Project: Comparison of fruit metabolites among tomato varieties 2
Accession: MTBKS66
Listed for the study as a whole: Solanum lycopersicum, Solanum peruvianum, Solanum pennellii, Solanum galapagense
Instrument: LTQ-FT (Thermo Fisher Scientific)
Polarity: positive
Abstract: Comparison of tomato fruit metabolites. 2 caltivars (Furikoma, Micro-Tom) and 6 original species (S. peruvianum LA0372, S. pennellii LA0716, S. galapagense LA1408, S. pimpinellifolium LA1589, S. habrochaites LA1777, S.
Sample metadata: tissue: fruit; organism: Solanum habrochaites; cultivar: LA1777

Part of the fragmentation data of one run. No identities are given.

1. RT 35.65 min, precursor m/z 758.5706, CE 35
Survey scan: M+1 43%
502.376:100% 496.348:86% 478.450:49% 573.594:47% 740.408:41% 617.774:35% 281.219:20% 506.411:19% 672.038:18% 520.342:14%
596.388:13% 531.339:12% 403.233:12% 481.969:11% 248.980:10% 575.472:9% 695.966:7% 705.483:6%

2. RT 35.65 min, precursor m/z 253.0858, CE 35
151.125:100% 235.134:21% 238.170:19% 128.979:12% 239.069:6% 225.058:6% 207.111:6% 185.079:5% 167.043:3% 155.035:3%
193.077:2% 235.993:2%

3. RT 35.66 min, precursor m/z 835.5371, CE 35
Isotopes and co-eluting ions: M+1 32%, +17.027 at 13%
803.060:100% 752.722:44% 794.201:40% 696.121:23% 753.422:23% 696.882:21% 682.390:19% 795.053:19% 817.570:17% 804.050:11%
738.868:10% 826.446:10% 739.536:6% 818.482:5% 812.333:4% 643.387:4% 473.452:4% 719.353:3%

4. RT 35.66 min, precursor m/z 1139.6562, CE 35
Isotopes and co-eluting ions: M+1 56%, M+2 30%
1081.534:100% 1121.552:39% 1010.438:5% 1082.619:4% 1053.631:3% 1111.585:3% 914.473:2%

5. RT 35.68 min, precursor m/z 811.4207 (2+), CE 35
736.735:100% 680.243:51% 737.476:33% 788.523:26% 680.966:22% 1165.496:22% 666.233:15% 722.780:14% 793.658:10% 1164.510:9%
728.123:8% 1066.477:8% 1222.523:8% 1166.513:6% 1221.645:5% 1065.503:5% 666.872:5% 802.119:5%

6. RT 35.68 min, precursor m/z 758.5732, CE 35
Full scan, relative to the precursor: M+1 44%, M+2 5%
573.464:100% 502.399:43% 740.382:40% 496.487:34% 468.752:33% 618.558:24% 575.571:21% 442.953:19% 572.037:16% 478.298:15%
620.231:11% 326.310:10% 542.327:10% 676.971:10% 355.311:9% 404.432:8% 495.796:7% 364.891:7%

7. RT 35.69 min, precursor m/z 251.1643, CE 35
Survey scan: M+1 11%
233.129:100% 86.077:15% 175.186:7% 117.042:5% 205.236:4% 215.220:3%

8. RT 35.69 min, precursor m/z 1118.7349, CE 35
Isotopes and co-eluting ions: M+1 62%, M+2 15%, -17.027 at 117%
666.177:100% 837.363:47% 1032.257:39% 989.143:37% 893.080:32% 1100.241:32% 1073.773:30% 611.221:27% 925.260:27% 1076.224:17%
632.326:14% 891.436:12% 926.483:12% 1037.241:10%

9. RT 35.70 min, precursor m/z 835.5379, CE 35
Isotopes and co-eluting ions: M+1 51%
802.774:100% 696.240:83% 794.206:80% 803.486:69% 752.802:64% 753.448:27% 682.449:23% 697.033:16% 795.055:14% 738.796:14%
817.948:12% 825.411:11% 812.502:10% 754.073:8% 743.774:8% 817.097:8% 683.362:7% 739.640:7%

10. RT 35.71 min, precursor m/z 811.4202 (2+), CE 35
736.754:100% 680.247:53% 737.495:33% 788.426:24% 1165.427:17% 680.997:16% 722.888:16% 666.247:16% 1164.428:9% 793.591:9%
1066.481:9% 1222.582:8% 728.084:8% 802.194:6% 1065.515:5% 1166.482:5% 995.443:5% 1221.521:3%

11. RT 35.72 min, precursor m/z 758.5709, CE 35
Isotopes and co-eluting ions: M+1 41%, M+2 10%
573.605:100% 502.781:72% 496.204:64% 559.100:50% 478.424:36% 740.061:36% 722.380:32% 520.249:32% 541.593:29% 671.655:25%
560.992:23% 575.777:23% 599.331:21% 221.002:20% 525.047:19% 502.099:17% 448.280:15% 617.499:15%

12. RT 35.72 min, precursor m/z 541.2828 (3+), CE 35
736.605:100% 491.388:15% 525.743:6% 509.522:6% 680.194:5% 510.128:4% 497.789:4% 582.645:2%

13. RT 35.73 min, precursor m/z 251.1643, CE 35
233.022:100% 175.168:5% 130.000:4% 187.050:4% 117.077:3% 205.054:2% 215.175:2%

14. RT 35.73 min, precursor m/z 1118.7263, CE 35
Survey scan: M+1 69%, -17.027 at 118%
1086.509:100% 1100.483:58% 695.228:18% 1022.742:13%

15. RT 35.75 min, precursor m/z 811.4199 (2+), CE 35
736.923:100% 680.459:40% 1165.476:15% 788.358:13% 722.781:12% 666.249:12% 793.609:8% 679.803:7% 1066.430:6% 1164.510:5%
723.494:5% 1222.512:5% 1166.567:5% 737.938:4% 728.242:4% 1065.444:4% 802.177:4% 681.378:4%

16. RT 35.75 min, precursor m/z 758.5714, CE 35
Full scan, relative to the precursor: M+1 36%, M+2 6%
502.296:100% 573.352:99% 478.502:52% 428.956:21% 520.262:20% 496.448:20% 559.433:14% 317.335:13% 575.868:10% 503.393:10%
512.040:10% 596.339:9% 618.441:9% 700.553:8% 740.530:8% 697.045:8% 660.442:8% 738.470:7%

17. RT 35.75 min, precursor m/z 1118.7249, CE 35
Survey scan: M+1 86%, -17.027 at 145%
572.491:100% 946.333:80% 620.822:76% 1090.395:61% 795.354:57% 926.515:49% 1100.356:38% 938.545:31% 468.397:29%

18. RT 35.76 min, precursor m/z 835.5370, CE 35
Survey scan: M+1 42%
802.820:100% 794.479:76% 696.372:68% 752.946:57% 803.632:42% 753.908:36% 817.569:32% 682.227:31% 738.822:18% 781.089:14%
825.636:14% 739.711:12% 687.605:10% 795.562:10% 697.461:10% 683.019:9% 743.857:7% 818.505:7%

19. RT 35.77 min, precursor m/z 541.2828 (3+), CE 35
736.501:100% 491.380:11% 509.724:8% 497.900:4% 679.851:4% 525.629:4%

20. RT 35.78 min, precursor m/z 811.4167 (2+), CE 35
736.769:100% 680.248:51% 737.509:31% 788.520:23% 1165.558:18% 666.400:18% 722.868:17% 681.000:15% 793.701:10% 1164.481:9%
1066.454:8% 1222.548:8% 728.211:7% 1166.442:7% 1065.544:5% 995.453:4% 1221.544:4% 671.759:3%

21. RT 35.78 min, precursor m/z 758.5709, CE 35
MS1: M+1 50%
496.421:100% 573.525:88% 478.356:60% 502.431:44% 739.898:24% 740.549:23% 516.932:20% 443.037:20% 575.419:19% 265.005:16%
261.289:15% 617.565:14% 520.348:13% 722.203:13% 696.797:13% 286.112:12% 585.600:10% 578.179:10%

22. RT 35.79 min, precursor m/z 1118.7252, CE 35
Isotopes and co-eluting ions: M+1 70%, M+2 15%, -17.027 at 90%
1100.374:100% 799.577:47% 1090.431:29%

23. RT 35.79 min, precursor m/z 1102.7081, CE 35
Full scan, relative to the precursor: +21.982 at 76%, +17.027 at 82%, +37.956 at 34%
666.359:100% 665.263:67% 1084.536:47% 1044.370:38% 648.303:29% 647.263:22% 485.283:19% 486.234:18% 892.492:11% 608.313:10%
860.423:8% 893.524:7% 607.411:6% 746.330:5% 391.156:5% 1083.902:5% 835.364:5% 971.526:5%

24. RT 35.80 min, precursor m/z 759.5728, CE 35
747.133:100% 574.480:79% 617.263:49% 646.368:46% 429.974:39% 715.429:36% 503.394:35% 502.313:33% 673.189:32% 509.231:31%
555.209:29% 661.483:27% 634.104:26% 553.663:25% 575.237:22% 579.540:22% 747.960:20% 547.333:19%

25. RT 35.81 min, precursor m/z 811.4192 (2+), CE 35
736.920:100% 680.224:42% 788.528:16% 1165.452:13% 666.304:12% 680.970:11% 793.630:11% 722.789:10% 1222.601:7% 1166.490:7%
1164.485:6% 1066.507:6% 737.998:5% 995.487:4% 1221.705:4% 723.407:3% 1223.593:3% 1065.536:3%

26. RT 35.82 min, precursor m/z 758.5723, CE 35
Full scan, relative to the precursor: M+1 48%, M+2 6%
573.335:100% 740.411:94% 478.265:72% 502.458:68% 496.386:54% 374.317:41% 617.344:41% 581.585:38% 563.421:27% 281.080:27%
574.242:24% 386.146:24% 612.213:18% 409.221:18% 726.828:18% 538.530:17% 640.735:17% 648.461:16%

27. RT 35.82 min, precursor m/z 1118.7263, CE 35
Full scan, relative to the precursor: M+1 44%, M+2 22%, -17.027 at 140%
1084.811:100% 1040.393:59% 857.062:48% 1030.476:42%

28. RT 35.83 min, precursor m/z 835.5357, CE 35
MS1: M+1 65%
803.103:100% 752.940:76% 794.482:68% 696.519:46% 817.150:12% 695.699:11% 738.719:10% 793.757:10% 744.502:10% 818.103:9%
682.456:9% 825.869:9% 753.987:8% 795.506:7% 804.065:7% 808.599:7% 681.793:6% 821.371:6%

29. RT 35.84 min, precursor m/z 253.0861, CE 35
151.129:100% 238.040:20% 129.074:16% 225.119:12% 197.018:12% 235.050:9% 152.167:8% 239.099:8% 207.198:5% 188.935:4%
154.164:3% 179.159:3% 185.191:3% 127.064:2% 222.960:2% 236.195:2% 233.245:2% 77.051:2%

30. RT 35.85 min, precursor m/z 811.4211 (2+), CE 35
736.733:100% 680.184:46% 737.336:27% 788.544:25% 1165.474:16% 666.232:15% 680.901:15% 722.836:11% 1222.538:8% 1164.503:7%
1066.422:7% 793.982:7% 1166.558:7% 728.025:7% 1065.360:5% 793.292:5% 737.970:4% 723.583:4%

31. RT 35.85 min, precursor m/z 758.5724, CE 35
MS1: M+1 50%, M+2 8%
573.468:100% 502.419:87% 495.931:26% 476.528:24% 478.473:23% 628.270:18% 705.713:16% 469.279:15% 450.435:12% 724.471:9%
501.507:8% 740.430:8% 415.247:7% 642.628:7% 587.500:6% 569.095:6% 714.647:5% 741.518:4%

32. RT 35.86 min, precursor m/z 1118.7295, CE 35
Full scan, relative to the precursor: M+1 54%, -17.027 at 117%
502.518:100% 1042.620:56% 738.805:35% 1062.639:35% 909.389:31% 554.441:29% 1012.233:25% 1100.294:10% 418.295:8%

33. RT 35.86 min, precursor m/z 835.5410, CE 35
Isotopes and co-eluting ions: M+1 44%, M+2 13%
802.814:100% 752.915:54% 794.452:50% 696.242:48% 753.669:22% 803.659:19% 817.189:13% 682.134:11% 738.878:10% 817.896:9%
825.654:9% 752.286:8% 744.016:7% 780.690:7% 826.541:5% 683.026:5% 687.994:4% 795.333:4%

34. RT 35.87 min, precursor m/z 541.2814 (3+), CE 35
736.566:100% 491.398:13% 509.646:7% 525.550:6% 679.968:3% 497.933:3%

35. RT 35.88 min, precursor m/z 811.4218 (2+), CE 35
736.810:100% 680.424:60% 737.480:34% 1165.549:18% 723.057:15% 788.391:14% 666.351:14% 789.030:10% 1066.487:10% 1164.526:8%
1166.503:6% 681.498:6% 1222.527:5% 794.096:5% 1065.412:5% 793.346:4% 728.417:4% 801.885:3%

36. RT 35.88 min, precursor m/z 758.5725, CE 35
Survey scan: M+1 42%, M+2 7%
573.389:100% 548.782:95% 740.275:72% 496.369:72% 502.506:63% 680.929:52% 686.149:47% 513.656:38% 478.484:26% 575.244:25%
408.369:24% 519.889:22% 722.527:21% 485.241:20% 448.089:19% 582.699:18% 660.502:17% 499.750:16%

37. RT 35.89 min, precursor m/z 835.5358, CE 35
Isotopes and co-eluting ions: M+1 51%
802.960:100% 794.182:35% 752.953:34% 817.559:23% 696.089:19% 682.101:15% 826.413:13% 804.034:10% 683.191:10% 738.879:9%
794.833:8% 753.740:8% 795.445:5% 821.112:4% 473.161:4% 572.377:4% 818.478:4% 554.659:4%

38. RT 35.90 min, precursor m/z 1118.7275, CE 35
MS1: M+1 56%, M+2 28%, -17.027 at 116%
1082.287:100% 1100.399:60% 630.893:48% 869.424:41% 1056.674:39% 936.665:21%

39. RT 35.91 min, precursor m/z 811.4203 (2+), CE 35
736.929:100% 680.211:41% 788.504:17% 1165.515:16% 723.002:13% 680.955:12% 666.224:10% 1164.507:7% 793.746:7% 1222.473:7%
1066.434:6% 728.054:5% 1065.369:4% 1166.573:4% 737.924:4% 801.989:3% 1223.405:3% 995.427:3%

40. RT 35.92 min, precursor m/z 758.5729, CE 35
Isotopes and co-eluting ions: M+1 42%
502.355:100% 573.424:79% 617.344:51% 496.478:51% 742.171:39% 740.063:28% 668.705:26% 281.032:24% 575.479:21% 672.565:20%
462.562:19% 413.927:15% 599.462:12% 598.496:11% 447.396:11% 628.885:7% 492.152:6% 622.649:6%

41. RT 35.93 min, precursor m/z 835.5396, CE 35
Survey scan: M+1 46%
803.036:100% 752.856:83% 794.325:42% 696.136:30% 696.892:22% 681.997:14% 794.975:13% 817.182:10% 781.238:8% 804.048:8%
817.823:7% 826.262:7% 553.746:6% 744.132:5% 753.874:5% 705.406:4% 744.956:4% 773.266:4%

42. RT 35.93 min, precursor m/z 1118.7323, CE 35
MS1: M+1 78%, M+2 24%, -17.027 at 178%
609.444:100% 834.603:93% 610.445:68% 575.501:58% 800.981:54% 932.078:45% 714.344:44% 807.249:26% 665.235:14% 685.458:14%
581.251:14% 638.350:13% 1039.181:12%

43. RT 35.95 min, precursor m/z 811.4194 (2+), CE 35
736.779:100% 680.381:56% 737.466:30% 788.737:24% 1165.458:17% 722.790:12% 666.186:11% 1066.467:9% 1222.521:8% 793.983:7%
1164.505:6% 1166.510:6% 681.419:5% 995.446:5% 666.891:4% 802.027:4% 1223.596:4% 1065.497:3%

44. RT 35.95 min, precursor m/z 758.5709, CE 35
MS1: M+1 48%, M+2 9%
502.499:100% 496.284:77% 477.757:75% 575.461:64% 573.443:56% 514.257:53% 429.451:42% 478.468:31% 584.367:29% 730.448:28%
520.009:28% 601.753:22% 281.095:18% 740.467:17% 741.128:16% 341.129:15% 345.300:14% 696.511:14%

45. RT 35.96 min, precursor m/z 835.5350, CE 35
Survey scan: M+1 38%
802.903:100% 752.910:56% 794.158:46% 803.575:45% 696.445:43% 817.421:18% 743.861:16% 794.938:15% 753.963:10% 818.163:9%
739.316:8% 472.442:7% 809.558:7% 681.397:6% 682.308:6% 740.720:5% 437.215:5% 826.778:5%

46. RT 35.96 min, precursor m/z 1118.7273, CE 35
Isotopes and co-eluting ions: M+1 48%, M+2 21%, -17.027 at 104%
1100.329:100% 411.298:23% 528.218:15% 824.205:12% 890.106:10% 956.280:8% 1032.662:8% 1054.353:7% 1022.759:6% 1088.804:6%
622.285:5% 795.659:4%

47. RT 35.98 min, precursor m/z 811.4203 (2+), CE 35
736.788:100% 680.183:50% 737.507:21% 1165.579:18% 788.286:17% 722.796:15% 681.011:13% 666.197:11% 1164.502:11% 1222.509:9%
793.612:8% 789.079:8% 1066.446:7% 1166.522:5% 728.181:5% 666.940:4% 995.429:4% 723.526:4%

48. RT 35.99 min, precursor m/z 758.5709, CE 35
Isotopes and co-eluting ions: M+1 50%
502.140:100% 740.373:44% 496.379:40% 573.453:38% 575.664:37% 655.008:26% 617.754:15% 712.288:13% 728.146:13% 658.359:10%
326.307:10% 520.242:9% 605.245:9% 478.358:9% 281.103:8% 730.095:8% 629.547:8% 603.391:7%

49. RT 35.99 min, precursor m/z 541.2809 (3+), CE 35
736.483:100% 491.289:12% 509.645:11% 525.622:8% 680.077:4% 497.771:3% 737.459:2%

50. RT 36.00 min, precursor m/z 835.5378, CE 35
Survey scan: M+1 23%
803.022:100% 752.924:71% 696.196:46% 794.169:39% 794.870:22% 817.435:18% 803.943:16% 826.079:13% 697.104:9% 682.773:8%
739.191:8% 683.403:6% 472.240:6% 818.235:6% 688.436:6% 579.131:5% 682.011:5% 811.433:5%

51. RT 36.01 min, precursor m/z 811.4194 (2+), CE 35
736.776:100% 680.260:56% 737.473:41% 1165.545:19% 680.989:18% 788.314:17% 666.216:14% 722.772:12% 793.672:11% 1164.572:11%
789.066:9% 1222.571:9% 1066.398:8% 1166.489:7% 723.580:6% 667.031:5% 727.947:5% 1065.435:5%

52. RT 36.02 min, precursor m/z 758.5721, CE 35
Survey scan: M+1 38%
502.479:100% 573.268:71% 740.458:35% 496.277:29% 683.645:24% 722.087:21% 261.248:19% 616.394:17% 610.405:16% 434.377:13%
711.901:13% 617.588:12% 714.628:10% 415.085:9% 448.763:8% 520.684:8% 435.923:7% 485.905:6%

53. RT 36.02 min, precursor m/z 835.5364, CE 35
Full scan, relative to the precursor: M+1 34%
803.111:100% 752.727:74% 794.291:40% 696.222:31% 696.968:27% 753.517:25% 795.036:25% 682.158:14% 826.100:12% 802.426:12%
804.047:10% 817.299:10% 738.901:8% 817.912:7% 681.495:6% 744.152:5% 472.524:5% 825.361:4%

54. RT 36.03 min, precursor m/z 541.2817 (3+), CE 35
736.530:100% 491.330:11% 509.729:8% 525.606:5% 497.651:3% 679.776:2%

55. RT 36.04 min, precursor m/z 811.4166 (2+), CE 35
737.013:100% 680.243:48% 788.556:24% 736.408:21% 1165.495:19% 793.663:15% 722.874:15% 680.964:12% 666.198:11% 1222.498:9%
1066.469:7% 1164.476:7% 728.201:7% 666.928:6% 737.909:5% 1166.569:5% 1065.446:4% 802.017:4%

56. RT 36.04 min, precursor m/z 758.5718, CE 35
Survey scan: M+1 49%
502.381:100% 573.467:97% 478.321:74% 617.046:37% 496.232:32% 660.404:22% 617.810:19% 445.318:16% 341.182:16% 283.030:16%
285.238:15% 530.477:14% 740.294:13% 532.772:10% 500.698:10% 493.220:10% 520.383:9% 446.989:8%

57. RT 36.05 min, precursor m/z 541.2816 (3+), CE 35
736.483:100% 491.363:13% 509.676:9% 525.520:6% 497.925:6% 737.349:4% 679.812:3% 582.842:2%

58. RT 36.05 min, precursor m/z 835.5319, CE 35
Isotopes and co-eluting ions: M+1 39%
802.931:100% 696.386:70% 752.725:59% 794.116:50% 753.449:35% 817.255:30% 682.173:24% 794.838:21% 825.978:19% 804.006:13%
817.873:10% 743.730:10% 472.258:10% 821.255:8% 553.451:7% 808.614:6% 780.620:6% 826.598:6%

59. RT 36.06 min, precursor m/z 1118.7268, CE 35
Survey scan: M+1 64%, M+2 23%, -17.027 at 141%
886.502:100% 492.162:85% 705.520:77% 1087.574:67%

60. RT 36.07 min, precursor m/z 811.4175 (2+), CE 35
736.740:100% 680.267:48% 737.554:30% 1165.551:18% 722.953:16% 681.057:15% 788.287:15% 666.186:12% 793.666:11% 1164.479:9%
1222.528:8% 1066.449:7% 789.078:6% 728.100:6% 666.928:6% 1166.527:5% 1221.722:5% 1065.365:4%

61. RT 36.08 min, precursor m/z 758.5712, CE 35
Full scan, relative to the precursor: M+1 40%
573.474:100% 502.484:66% 478.418:53% 496.355:47% 704.358:45% 687.151:27% 662.895:27% 334.035:23% 625.789:19% 710.877:17%
617.364:17% 707.221:15% 368.070:13% 736.904:13% 520.378:11% 722.544:10% 676.970:8% 740.480:7%

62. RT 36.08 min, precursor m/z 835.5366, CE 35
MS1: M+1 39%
803.034:100% 752.957:58% 696.134:34% 794.285:33% 817.193:18% 696.991:14% 817.948:13% 803.909:12% 738.999:12% 795.044:12%
825.905:9% 752.214:6% 687.625:6% 682.415:5% 753.948:5% 472.300:3% 681.683:3% 307.924:3%

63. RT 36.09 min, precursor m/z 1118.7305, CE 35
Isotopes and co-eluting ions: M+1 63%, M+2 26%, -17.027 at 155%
869.325:100% 1100.121:72% 926.240:64% 1042.255:59% 648.049:57% 617.491:45% 610.383:42% 1032.426:41% 1037.185:40% 1005.566:37%
1060.931:21%

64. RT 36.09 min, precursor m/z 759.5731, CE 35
574.032:100% 553.305:63% 574.644:56% 502.302:54% 741.147:49% 503.528:41% 479.342:40% 597.009:39% 671.381:33% 326.911:28%
496.278:28% 421.387:26% 667.514:24% 651.395:23% 738.086:22% 661.482:22% 515.141:21% 573.283:21%

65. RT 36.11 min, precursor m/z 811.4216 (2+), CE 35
737.034:100% 680.436:55% 788.590:15% 1165.550:13% 736.316:13% 722.774:11% 666.162:11% 1164.613:10% 793.576:9% 1222.572:7%
1066.502:6% 1166.462:4% 727.799:4% 666.909:4% 1065.487:4% 802.119:4% 723.411:4% 787.981:4%

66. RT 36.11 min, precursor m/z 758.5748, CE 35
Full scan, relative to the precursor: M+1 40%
502.318:100% 478.446:87% 575.276:76% 573.253:55% 496.428:50% 740.393:37% 709.365:26% 617.353:21% 502.968:21% 555.555:19%
535.080:17% 548.480:16% 726.724:13% 501.152:13% 660.304:13% 739.163:12% 520.684:12% 327.003:9%

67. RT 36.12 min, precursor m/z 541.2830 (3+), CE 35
736.530:100% 491.353:13% 509.628:11% 525.635:5% 680.056:4% 582.823:3% 497.727:3% 737.367:2%

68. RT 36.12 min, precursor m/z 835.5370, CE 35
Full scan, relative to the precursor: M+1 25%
802.916:100% 752.734:95% 696.357:78% 794.224:48% 753.459:25% 817.583:24% 803.731:20% 739.016:15% 826.023:12% 821.730:11%
682.345:10% 715.827:9% 794.936:9% 743.976:8% 706.703:7% 682.959:7% 795.570:7% 780.457:5%

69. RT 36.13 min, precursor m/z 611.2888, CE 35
450.196:100% 399.246:89% 398.250:66% 449.206:62% 579.314:49% 397.228:35% 448.096:17% 195.014:13% 367.245:12% 366.207:11%
438.240:11% 370.323:8% 369.243:8% 368.207:7% 196.118:7% 437.103:6% 236.138:6% 436.163:6%

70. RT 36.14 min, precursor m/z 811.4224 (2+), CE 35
736.904:100% 680.375:53% 788.495:17% 1165.494:15% 722.996:13% 666.359:12% 1164.467:7% 794.012:7% 1222.508:7% 1066.407:7%
793.379:6% 1166.545:5% 802.084:5% 737.885:4% 1221.461:3% 995.476:3% 681.509:3% 727.843:3%

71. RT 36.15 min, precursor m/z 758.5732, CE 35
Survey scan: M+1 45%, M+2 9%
573.366:100% 575.289:69% 740.443:59% 496.314:53% 596.474:39% 677.819:36% 478.475:31% 502.275:29% 320.208:18% 668.606:17%
586.349:15% 287.807:14% 514.229:13% 317.390:13% 722.846:11% 522.328:10% 502.887:8% 407.040:5%

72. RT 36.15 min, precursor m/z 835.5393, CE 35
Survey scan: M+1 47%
802.967:100% 752.727:93% 696.224:55% 794.422:34% 803.810:24% 753.416:20% 682.363:19% 817.440:17% 818.285:17% 697.121:15%
795.177:11% 793.800:9% 674.383:7% 683.187:7% 738.260:6% 739.154:5% 809.272:5% 826.372:5%

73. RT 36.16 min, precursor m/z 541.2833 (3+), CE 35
736.256:100% 736.908:72% 509.745:20% 491.297:18% 497.902:9% 525.637:8% 679.877:5% 482.041:4% 680.523:3% 524.842:2%
456.184:2% 627.291:2%

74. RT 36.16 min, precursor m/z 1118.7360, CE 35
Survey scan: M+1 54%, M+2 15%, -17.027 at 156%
1100.223:100% 1030.207:52% 928.003:47% 1032.653:22%
